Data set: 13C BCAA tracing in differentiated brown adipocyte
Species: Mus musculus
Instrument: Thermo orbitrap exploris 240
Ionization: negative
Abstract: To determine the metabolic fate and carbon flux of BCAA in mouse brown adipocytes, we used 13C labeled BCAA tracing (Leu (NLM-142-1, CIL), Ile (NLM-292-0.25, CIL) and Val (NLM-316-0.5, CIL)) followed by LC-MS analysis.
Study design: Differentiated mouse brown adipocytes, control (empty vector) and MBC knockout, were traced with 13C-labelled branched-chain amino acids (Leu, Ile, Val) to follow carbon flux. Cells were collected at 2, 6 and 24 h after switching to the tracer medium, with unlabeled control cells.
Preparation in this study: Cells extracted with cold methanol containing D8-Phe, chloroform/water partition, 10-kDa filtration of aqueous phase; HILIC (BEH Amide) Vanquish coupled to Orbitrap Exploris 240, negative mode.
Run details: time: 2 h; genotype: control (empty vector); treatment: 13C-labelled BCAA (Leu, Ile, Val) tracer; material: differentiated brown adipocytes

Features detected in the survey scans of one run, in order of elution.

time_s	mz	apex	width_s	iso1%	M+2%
64	188.9405	3.0e5	13	-	-
64	264.8814	2.8e5	17	-	-
64	288.9337	2.0e5	14	-	-
64	201.0707	1.8e5	17	-	-
64	105.9895	1.6e5	39	-	-
64	295.1148	1.5e5	6	-	-
64	338.9091	1.1e5	18	-	-
64	360.9034	8.3e4	28	-	-
64	83.0251	7.0e4	24	-	-
65	326.9867	4.8e5	18	-	-
65	88.0040	4.2e5	33	-	-
65	291.9004	3.4e5	17	-	-
65	182.9887	3.0e5	71	-	-
65	113.9914	2.2e5	16	-	-
65	296.9690	1.5e5	6	-	-
65	419.8666	1.4e5	14	-	-
65	249.9107	1.3e5	12	-	-
65	233.9730	1.2e5	5	-	-
65	503.8414	1.2e5	17	-	-
65	344.9754	1.2e5	3	-	-
65	257.1759	1.1e5	5	-	-
65	321.9894	1.0e5	6	-	-
65	323.9866	1.0e5	7	-	-
65	132.0304	9.9e4	16	-	-
65	247.9137	9.7e4	44	-	-
65	291.0408	9.6e4	10	-	-
65	95.0251	8.7e4	14	-	-
66	120.0567	7.7e5	5	-	-
66	203.0866	5.8e5	51	-	-
66	106.0411	3.6e5	23	-	-
66	224.9097	2.5e5	6	-	-
66	262.8843	2.3e5	21	-	-
66	223.9272	2.0e5	10	-	-
66	219.0875	1.5e5	9	-	-
66	296.0000	1.4e5	3	-	-
66	289.9803	1.4e5	8	-	-
66	427.9258	1.3e5	6	-	-
66	501.8439	1.1e5	13	-	-
66	632.8017	8.7e4	10	-	-
66	416.0219	8.5e4	38	-	-
66	335.9839	7.6e4	6	-	-
67	203.0859	5.9e5	52	-	-
67	190.9412	5.1e5	8	-	-
67	188.9601	4.1e5	17	-	-
67	420.8604	4.0e5	12	17	34
67	614.8306	3.2e5	11	-	-
67	334.9169	1.9e5	9	-	-
67	358.9065	1.4e5	10	-	-
67	462.8453	1.0e5	22	-	-
68	203.0742	9.1e5	12	-	-
68	418.8633	8.3e5	13	-	-
68	416.8661	6.7e5	14	-	-
68	353.0485	5.2e5	12	30	-
68	289.9031	4.9e5	23	-	-
68	328.9837	4.5e5	16	-	-
68	384.9013	3.7e5	11	19	-
68	143.1078	3.0e5	7	-	-
68	425.9290	2.4e5	7	-	-
68	216.9849	2.4e5	5	-	-
68	423.9320	1.9e5	6	-	-
68	333.8852	1.5e5	25	-	-
68	485.8700	1.5e5	18	-	-
68	202.9770	1.4e5	10	-	-
68	330.9806	1.2e5	17	-	-
68	180.9202	1.1e5	6	-	-
68	131.0622	1.0e5	4	-	-
68	458.8510	9.1e4	13	-	-
68	327.9906	9.0e4	15	-	-
68	628.8076	8.3e4	13	-	-
68	287.9402	7.6e4	8	-	-
68	592.8364	7.6e4	7	-	-
68	97.0044	7.2e4	31	-	-
68	291.9775	7.0e4	9	-	-
68	248.9073	1.0e6	23	-	-
68	145.9651	9.9e5	16	-	-
68	124.9716	5.9e5	13	-	-
68	406.8834	4.4e5	15	21	-
68	616.8278	2.6e5	14	37	38
68	222.9126	2.4e5	8	-	-
68	369.0140	1.5e5	11	-	-
68	382.9942	9.1e4	16	-	-
68	482.1753	9.0e4	4	-	-
68	293.8978	8.7e4	14	-	-
68	634.7989	6.9e4	5	-	-
69	163.0400	4.2e5	6	-	-
69	79.9573	3.3e5	39	-	-
69	211.0383	3.2e5	8	-	-
69	202.0930	3.1e5	13	-	-
69	202.0641	2.3e5	22	-	-
69	288.9259	2.0e5	20	-	-
69	630.8049	1.1e5	10	-	-
69	154.0371	1.1e5	26	-	-
69	351.0042	9.3e4	12	-	-
69	266.8784	8.0e4	16	-	-
70	365.0198	7.6e5	8	16	73
70	147.9622	6.2e5	16	-	-
70	250.9043	3.9e5	20	-	-
70	271.9582	2.4e5	18	-	-
70	487.8671	2.3e5	14	-	-
70	85.0295	2.1e5	17	-	-
